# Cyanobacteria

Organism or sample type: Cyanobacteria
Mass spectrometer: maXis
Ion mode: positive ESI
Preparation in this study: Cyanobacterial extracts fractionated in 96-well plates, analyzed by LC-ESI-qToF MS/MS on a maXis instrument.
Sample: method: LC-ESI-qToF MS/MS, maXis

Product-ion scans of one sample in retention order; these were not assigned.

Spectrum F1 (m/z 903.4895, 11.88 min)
mass/charge,I(rel)
226.953,1000
634.878,432
362.929,377
770.860,275
498.906,264
158.971,157
566.888,149
631.385,126
661.297,115
430.910,113
520.249,102
770.126,98
256.235,94
283.273,89
294.935,89
635.954,89
860.775,89
899.960,87
327.905,85
158.017,83
160.115,83
510.547,83
530.835,83
830.753,83
135.117,81
575.266,81
770.939,81
838.879,81
133.103,79
159.971,79
396.905,79
454.497,79
256.959,77
493.769,77
516.229,77
516.337,77

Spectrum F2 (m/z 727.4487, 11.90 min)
mass/charge,I(rel)
226.952,1000
685.434,604
725.524,412
686.434,386
725.452,334
725.876,222
362.929,174
699.498,174
185.890,170
336.922,164
192.162,161
214.156,161
447.304,158
681.820,158
177.107,154
592.816,154
209.190,145
451.337,145
702.787,145
687.420,141
129.985,138
353.806,138
592.758,138
594.266,135
695.629,135
554.378,129
725.840,125
158.961,122
307.217,122
353.899,122
388.932,122
545.562,122
704.846,122
257.070,119
428.196,119
661.380,119

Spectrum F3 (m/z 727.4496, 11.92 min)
mass/charge,I(rel)
685.434,1000
226.955,983
686.441,946
592.802,508
687.449,372
320.863,302
725.240,248
362.927,244
117.073,236
725.524,215
187.035,211
473.817,190
243.187,186
442.288,186
400.374,182
425.076,178
494.376,178
556.813,178
577.334,174
350.799,169
428.922,169
432.925,169
523.841,169
539.762,169
484.399,165
688.561,161
119.085,157
591.560,157
723.568,157
190.139,153
366.889,153
557.414,153
592.574,153
371.244,149
412.977,149
577.851,149

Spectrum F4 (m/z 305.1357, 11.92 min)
mass/charge,I(rel)
303.139,1000
236.903,704
303.225,506
217.093,495
235.130,451
241.236,429

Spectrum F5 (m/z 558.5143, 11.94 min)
mass/charge,I(rel)
555.843,1000
200.956,545
226.949,522
328.839,522
399.864,500
243.109,489
286.902,489
304.137,489
449.984,489
510.551,489
555.352,467
282.315,456
391.117,456
420.892,456
447.969,456
279.117,445
279.250,445
450.981,445
531.759,434
285.884,422
315.158,422
352.806,411
443.762,411
555.284,411
555.550,411
333.286,400
355.240,400
554.546,400
158.961,389
236.878,389
284.960,389
330.842,389
509.532,378
352.896,367
218.921,345

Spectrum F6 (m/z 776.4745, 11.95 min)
mass/charge,I(rel)
774.880,1000
226.952,972
497.309,622
158.965,567
519.291,510
473.071,461
773.346,447
352.840,420
430.919,412
376.894,399
773.946,364
704.475,357
774.598,350
200.948,343
333.958,329
773.715,322
743.554,315
417.005,308
451.281,308
705.970,308
189.087,301
276.100,301
440.147,301
507.121,301
261.229,294
350.257,294
707.584,294
733.472,294
434.889,287
362.928,280
481.284,280
549.090,280
218.920,273
494.808,266
498.312,266
508.857,266

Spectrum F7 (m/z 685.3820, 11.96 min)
mass/charge,I(rel)
683.434,1000
226.953,830
272.201,442
447.900,364
361.233,285
158.964,281
430.911,281
522.600,273
587.056,256
552.336,227
638.656,223
667.477,223
498.897,219
193.078,215
278.103,215
311.139,207
379.195,202
379.916,202
312.291,198
618.428,198
544.379,190
422.894,186
608.745,186
242.926,182
257.111,178
287.204,178
652.496,178
600.895,174
325.336,169
446.852,169
287.151,165
462.041,165
333.950,161
345.250,161
416.952,161
634.879,161

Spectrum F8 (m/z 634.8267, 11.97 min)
mass/charge,I(rel)
226.950,1000
362.925,763
158.964,660
430.913,558
498.903,293
431.913,252
363.940,207
294.938,144
137.093,129
90.979,119
160.972,114
537.275,110
265.968,106
482.511,106
566.892,106
282.305,99
379.207,99
525.936,99
570.307,99
632.577,99
469.342,95
474.236,95
506.555,95
532.428,91
631.445,91
285.117,88
461.032,88
538.595,86
432.930,84
179.098,82
482.541,82
227.949,80
317.330,80
465.311,78
632.468,78
174.933,75

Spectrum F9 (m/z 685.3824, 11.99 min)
mass/charge,I(rel)
683.434,1000
683.505,829
226.953,775
664.459,649
683.324,585
498.911,577
158.962,568
435.893,513
346.249,504
670.174,486
115.108,477
660.824,468
565.618,459
601.255,450
353.265,432
466.526,432
489.337,432
355.056,423
667.651,423
463.865,414
582.892,414
379.917,405
566.880,405
578.504,405
606.915,396
653.452,396
683.637,396
218.090,387
569.378,387
273.203,378
595.768,378
665.466,378

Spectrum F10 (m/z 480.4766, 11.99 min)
mass/charge,I(rel)
256.268,1000
257.265,718
284.298,515
438.894,515
102.091,505
409.935,466
478.244,466
242.284,456
255.750,446
172.164,437
297.011,417
212.260,408
181.083,398
228.234,398
478.491,398
158.169,388
246.069,388
292.157,369
338.739,359
477.488,359
478.423,359
312.323,330
441.308,311
371.175,291
442.293,291

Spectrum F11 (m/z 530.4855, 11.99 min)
mass/charge,I(rel)
226.951,1000
158.967,266
528.542,202
430.919,180
230.135,157
329.925,146
528.302,146
526.817,118
227.954,105
526.305,105
527.374,100
285.813,95
461.314,95
308.312,93
482.513,91
396.336,89
329.112,86
90.977,82
220.945,82
270.325,82
466.406,82
227.834,80
294.939,80
521.890,80
362.926,66

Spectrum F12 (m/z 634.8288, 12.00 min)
mass/charge,I(rel)
226.952,1000
362.926,813
430.913,587
158.965,404
498.897,234
536.576,202
631.433,129
566.882,110
486.791,105
431.920,94
632.484,94
499.907,89
388.475,80
227.949,77
154.135,75
162.049,73
447.917,72
595.195,72
258.277,70
265.952,70
591.559,70
631.638,70
568.419,68
366.083,67
482.535,67
500.900,67
630.498,67
255.279,65
465.177,65
565.474,65
505.203,63
570.306,63
264.270,62
505.422,62
538.585,62
90.975,60

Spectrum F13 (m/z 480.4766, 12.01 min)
mass/charge,I(rel)
256.265,1000
228.231,532
102.092,333
477.337,333
217.055,314
326.354,308
368.396,308
116.112,295
198.187,289
226.953,282
343.298,282
179.926,276
284.296,276
463.245,276
478.368,269
477.488,263
132.901,256
257.267,256
478.324,256
313.278,250
385.239,250
445.697,250
346.888,244
416.986,244
362.927,237
365.297,237
426.225,237
456.910,237
346.928,231
434.329,231
309.208,224
401.474,224

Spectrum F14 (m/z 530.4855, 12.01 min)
mass/charge,I(rel)
226.953,1000
528.547,418
430.921,409
158.964,386
362.942,353
389.481,242
331.168,223
488.683,214
527.358,214
242.080,195
527.842,195
226.869,191
243.116,191
272.152,191
310.312,191
465.407,191
498.801,191
528.442,191
321.236,186
395.890,186
309.170,181
482.514,181
528.405,181
158.934,172
159.968,172
305.158,167
189.087,163

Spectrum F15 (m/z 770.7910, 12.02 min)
mass/charge,I(rel)
226.952,1000
362.928,626
430.915,555
498.903,495
108.083,434
158.963,346
566.887,341
634.879,265
702.862,154
566.823,125
147.123,119
431.930,107
441.260,103
703.884,103
442.769,97
286.289,95
346.247,93
767.715,93
109.089,87
342.966,87
531.525,87
363.921,85
398.914,85
416.998,85
498.419,85
499.905,83
527.545,83
355.106,79
336.258,77
534.498,77
220.035,75
455.150,75
554.682,75
635.858,75
635.892,75
183.082,73

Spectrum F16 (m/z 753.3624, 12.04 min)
mass/charge,I(rel)
685.437,1000
686.438,788
226.950,292
687.451,255
709.384,255
712.373,214
430.917,204
710.376,195
711.383,163
362.930,131
749.505,115
720.499,104
293.186,95
695.339,88
681.862,87
423.281,85
634.876,85
419.253,83
620.581,83
431.919,81
217.108,80
751.310,80
276.928,78
263.121,76
275.126,76
344.243,75
412.932,75
686.599,75
208.190,73
277.175,73
750.515,73
94.067,71
572.248,70
379.907,68
354.900,66
398.318,66

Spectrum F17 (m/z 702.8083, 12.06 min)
mass/charge,I(rel)
226.952,1000
430.914,836
495.266,498
551.326,407
663.452,380
158.965,374
566.895,337
362.926,238
607.392,219
498.898,174
294.937,163
685.445,135
700.550,114
698.989,109
439.201,103
699.490,100
270.127,90
431.914,90
251.039,89
552.350,85
293.994,84
221.976,82
263.130,82
608.388,81
157.089,79
568.887,79
235.129,77
700.473,76
227.954,74
261.238,74
469.917,74
560.462,74
198.958,72
671.866,72
682.442,72
371.239,71

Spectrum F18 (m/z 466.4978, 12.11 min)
mass/charge,I(rel)
214.255,1000
464.806,985
463.417,941
463.775,836
144.927,791
215.145,791
333.283,746
424.330,686
463.177,686
464.510,672
280.073,657
399.218,642
179.843,612
270.328,612
464.914,612
159.979,582
243.933,582
250.183,582
415.472,582
312.335,567
368.072,552
456.201,552
251.129,522
463.281,522
430.919,507
226.952,493
464.308,403

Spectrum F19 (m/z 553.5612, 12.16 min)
mass/charge,I(rel)
508.544,1000
509.548,365
551.356,202
550.630,139
256.264,102
551.632,81
510.548,79
158.961,77
284.293,74
226.951,70
501.231,50
396.433,42
158.084,42
270.281,41
514.550,40
266.281,39
285.319,39
352.889,39
399.740,39
430.905,38
508.417,38
527.335,38
538.522,38
294.937,37
464.508,37
470.966,37
97.104,36
230.057,36
141.166,35
283.329,35
201.060,35
320.815,35
398.393,35
488.951,35
512.441,35
254.284,33

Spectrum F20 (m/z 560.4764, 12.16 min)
mass/charge,I(rel)
558.561,1000
557.427,303
156.987,186
330.845,163
427.833,160
280.199,153
451.848,153
135.004,150
158.969,150
338.348,150
354.899,147
518.039,140
357.897,137
542.539,134
520.801,130
226.952,127
517.332,127
296.295,121
494.171,121
530.328,121
557.606,121
308.316,117
522.952,117
284.295,114

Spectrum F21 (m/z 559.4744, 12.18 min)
mass/charge,I(rel)
362.934,1000
319.277,877
420.896,877
480.508,808
279.192,790
553.937,790
226.948,755
282.315,755
330.841,755
557.429,737
91.862,702
321.279,684
209.115,649
526.303,632
352.916,614
499.290,614
556.841,614

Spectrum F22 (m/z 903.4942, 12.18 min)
mass/charge,I(rel)
226.952,1000
430.913,292
702.860,239
634.873,230
362.924,220
661.300,204
770.849,204
158.962,199
492.250,187
566.888,155
498.893,134
294.941,132
523.603,124
607.285,119
520.248,104
575.265,104
468.805,86
723.139,85
901.712,85
255.016,77
635.282,77
283.263,75
217.198,73
354.873,73
386.111,73
420.329,73
518.211,73
509.383,72
263.121,70
449.149,68
504.243,68
647.951,68
348.981,67
406.935,67
831.700,67
267.084,65

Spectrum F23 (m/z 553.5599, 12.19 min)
mass/charge,I(rel)
508.544,1000
509.547,504
551.634,220
550.628,217
510.548,147
254.290,95
551.359,92
550.560,90
226.952,88
492.531,76
551.287,75
551.587,69
550.679,66
550.715,62
127.040,60
430.947,60
519.853,60
225.107,58
232.124,54
537.396,54
285.286,53
350.951,53
284.293,52
490.290,52
312.314,51
256.262,50
362.919,47
257.274,46
102.090,44
268.295,44
282.309,44
287.118,44
300.324,44
311.294,43
551.495,43
507.525,41

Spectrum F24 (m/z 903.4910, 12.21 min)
mass/charge,I(rel)
226.952,1000
362.923,287
634.879,255
430.918,193
294.943,170
566.887,158
770.846,156
158.966,150
438.195,85
702.881,81
729.474,80
751.761,80
250.964,77
900.709,77
422.900,74
436.185,73
438.279,73
227.957,67
391.275,67
400.222,67
601.750,67
268.823,66
547.273,66
375.196,64
267.985,63
494.574,63
566.936,63
193.879,62
242.942,62
377.271,62
255.239,60
630.460,60
426.127,58
533.247,58
737.516,58
834.440,58

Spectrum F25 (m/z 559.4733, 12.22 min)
mass/charge,I(rel)
226.948,1000
352.897,881
481.511,881
199.185,830
158.956,813
391.120,813
277.175,797
557.092,797
556.853,763
557.347,763
557.444,763
393.213,728
557.906,728
438.211,712
556.541,712
492.544,695
493.130,678
557.531,678
557.963,678
261.145,661
381.416,661
431.781,661
325.056,644
556.333,644
286.901,627
388.943,610
447.907,610
539.519,610
479.486,593
527.846,593
420.880,576
511.558,559

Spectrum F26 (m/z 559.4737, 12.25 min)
mass/charge,I(rel)
226.949,1000
364.942,806
158.963,791
191.029,657
207.147,642
356.159,642
357.148,597
362.934,597
510.545,597
555.858,597
197.982,582
557.450,582
305.244,567
240.234,553
284.912,537
481.261,537
511.548,537
200.953,522
557.083,433
352.897,418

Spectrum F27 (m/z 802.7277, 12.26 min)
mass/charge,I(rel)
226.949,1000
430.911,318
362.926,256
158.963,226
498.903,224
770.865,140
214.152,120
594.896,114
246.113,112
498.377,108
618.403,108
772.865,108
488.910,105
482.528,103
735.479,103
495.303,99
271.105,97
568.898,95
634.897,95
294.939,92
460.920,92
530.867,90
107.969,88
614.559,88
295.948,86
466.539,86
592.828,86
798.554,86
530.904,84
664.452,84
216.922,82
371.108,82
446.903,82
226.985,80
357.211,80
389.244,80

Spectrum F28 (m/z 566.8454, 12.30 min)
mass/charge,I(rel)
226.953,1000
362.929,822
430.915,556
158.966,375
294.942,162
363.924,140
496.547,114
227.954,103
564.604,93
521.557,90
282.323,81
498.903,81
90.985,73
431.916,69
520.587,68
96.954,67
430.502,67
283.320,63
563.876,61
464.519,59
309.202,56
159.967,52
254.291,52
564.432,52
565.218,52
284.292,51
260.140,50
265.970,50
434.011,48
283.250,47
497.221,47
432.913,46
462.236,45
563.408,45
507.329,44
564.368,44

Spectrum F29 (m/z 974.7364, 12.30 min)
mass/charge,I(rel)
466.537,1000
226.953,462
430.913,452
362.926,320
467.503,281
838.845,267
498.904,218
363.925,193
467.538,181
494.559,171
294.943,167
906.816,137
495.573,134
227.951,130
770.843,128
431.919,127
509.559,123
634.879,111
702.864,105
228.961,98
265.959,93
802.924,90
903.847,90
559.438,88
972.626,88
725.975,86
425.306,81
674.885,81
526.879,79
566.878,77
771.851,77
872.789,77
956.241,77
354.282,76
522.607,72
567.875,72

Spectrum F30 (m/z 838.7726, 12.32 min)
mass/charge,I(rel)
226.953,1000
566.885,611
158.965,259
362.926,249
430.913,229
634.877,229
498.906,213
702.865,201
585.453,186
227.955,117
291.189,112
770.852,112
431.924,96
294.940,94
586.450,94
786.539,91
190.900,87
564.468,86
703.869,86
836.517,86
552.514,79
265.181,77
295.094,77
524.811,77
704.871,77
167.141,76
228.951,76
768.464,76
774.600,76
292.205,74
164.073,73
156.990,71
836.454,71
329.215,69
663.838,69
821.555,69

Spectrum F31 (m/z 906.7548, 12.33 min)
mass/charge,I(rel)
226.952,1000
362.928,326
634.886,311
430.910,296
770.860,212
498.902,187
702.854,183
662.289,174
158.965,150
903.567,146
397.424,142
838.826,137
606.285,118
492.258,114
903.704,114
635.872,107
566.900,103
460.224,101
575.281,96
132.984,94
394.889,92
703.931,92
499.922,90
364.950,88
267.966,86
625.244,86
159.971,84
423.182,84
431.925,84
839.340,84
876.442,84
508.570,82
551.219,81
410.993,79
540.325,79
859.076,79

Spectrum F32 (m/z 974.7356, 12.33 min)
mass/charge,I(rel)
466.535,1000
226.951,509
467.538,376
702.868,318
362.927,228
770.854,192
838.835,165
566.898,144
468.543,114
430.915,112
294.943,107
498.897,95
906.815,86
227.967,70
510.589,70
903.791,67
216.920,66
895.761,66
158.964,64
295.970,64
500.910,63
164.918,62
146.116,59
442.321,59
634.880,59
671.573,59
466.425,58
467.685,58
705.104,58
912.560,58
969.690,58
494.566,56
278.181,55
363.923,55
508.546,55
769.910,55

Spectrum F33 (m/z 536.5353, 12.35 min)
mass/charge,I(rel)
284.293,1000
283.279,687
534.320,534
226.952,362
533.344,344
158.961,325
492.544,319
258.105,300
509.580,282
259.219,276
359.133,270
494.500,270
533.825,270
241.195,258
263.121,258
363.943,258
416.039,258
112.939,251
381.401,251
471.372,251
479.487,251
520.538,251
139.149,245
270.320,245
283.323,245
371.166,245
466.970,245
301.174,239
438.499,239
256.285,233
441.291,233
175.044,227
250.148,227
453.173,227
534.511,227
191.944,221

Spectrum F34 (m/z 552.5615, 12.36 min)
mass/charge,I(rel)
508.546,1000
509.548,410
550.627,248
510.558,114
256.264,83
464.522,80
284.293,75
492.558,72
282.317,71
226.951,69
361.180,48
481.252,45
549.572,44
276.126,43
158.968,42
270.287,41
469.365,40
451.104,39
317.150,38
525.371,38
523.288,37
550.462,37
426.722,36
465.536,36
226.257,35
361.317,35
298.320,35
216.914,34
536.519,34
454.908,33
257.261,32
549.622,31
254.285,30
442.300,30
495.783,30
512.437,30

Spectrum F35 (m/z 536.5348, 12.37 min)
mass/charge,I(rel)
284.291,1000
534.559,982
492.545,842
262.258,833
493.555,833
254.294,685
533.831,657
265.962,648
534.473,648
216.787,518
282.311,500
285.342,491
283.275,482
533.552,472
281.045,463
255.953,454
431.921,454
341.378,435
182.169,417
197.973,417
230.924,417
187.053,407
504.304,407
534.510,407
371.215,398
533.349,398
268.966,389
508.523,389
404.917,380
446.890,380
270.977,370
399.238,370
534.363,370
226.956,361
282.274,361
470.161,361

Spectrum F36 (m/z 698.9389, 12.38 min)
mass/charge,I(rel)
226.952,1000
430.912,637
566.889,276
158.962,251
362.927,251
498.900,217
352.913,104
559.490,104
634.880,102
697.186,100
302.164,98
666.571,85
311.293,81
567.883,79
227.962,78
337.809,78
692.824,78
188.140,76
565.116,76
295.100,74
532.551,74
679.630,74
559.881,72
656.309,72
686.684,72
294.940,70
431.905,70
695.573,70
226.871,68
361.785,68
363.935,68
401.360,68
543.506,66
633.565,66
697.398,66
311.328,64

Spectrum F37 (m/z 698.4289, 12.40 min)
mass/charge,I(rel)
226.951,1000
430.913,704
566.885,255
158.963,224
311.294,133
634.880,108
227.956,101
425.127,93
556.787,89
696.550,89
420.882,87
530.853,87
632.618,87
633.506,87
63.983,86
309.189,86
634.818,86
669.483,86
306.170,84
431.910,84
526.309,84
224.885,82
696.721,80
357.147,78
498.894,78
643.487,78
392.317,76
498.835,76
696.637,76
303.199,74
294.936,72
192.133,70
564.936,70
175.123,68
193.161,68
292.963,68

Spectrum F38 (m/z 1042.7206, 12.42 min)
mass/charge,I(rel)
226.952,1000
362.924,385
430.912,271
906.827,229
770.859,205
974.791,138
975.823,123
909.819,121
838.853,117
865.142,112
702.792,110
158.962,106
907.830,104
1009.355,100
250.972,93
531.533,93
265.964,89
508.568,89
880.849,89
673.515,87
1038.717,87
536.570,85
255.730,83
295.198,83
306.956,83
356.109,83
363.937,81
936.134,81
419.242,80
494.598,80
539.600,80
634.881,78
1040.685,78
191.133,76
1000.667,76
397.243,74

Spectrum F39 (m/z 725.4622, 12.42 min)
mass/charge,I(rel)
685.434,1000
686.431,607
687.442,265
469.271,139
723.474,135
657.409,117
316.199,104
545.130,93
655.736,93
683.687,90
263.122,88
605.913,88
684.249,88
293.133,86
135.001,84
285.251,84
89.913,82
392.979,82
430.934,82
467.540,82
518.865,80
540.595,80
723.948,80
226.953,79
499.910,79
184.886,77
235.128,75
252.873,75
585.873,75
686.171,75
364.253,73
216.918,71
455.122,71
523.932,71
566.923,71
203.051,69

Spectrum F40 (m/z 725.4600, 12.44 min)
mass/charge,I(rel)
685.430,1000
686.436,397
497.304,194
158.961,190
687.434,190
226.954,180
469.274,158
430.916,131
362.924,118
285.237,109
252.876,106
498.309,89
125.136,86
354.279,86
555.115,83
397.100,79
146.117,77
187.099,77
723.370,77
590.846,76
320.852,74
329.281,74
722.465,74
575.629,72
336.924,71
587.971,71
270.976,69
550.356,69
145.058,67
253.878,67
518.947,67
576.570,67
239.232,66
481.133,66
372.826,64
608.749,64
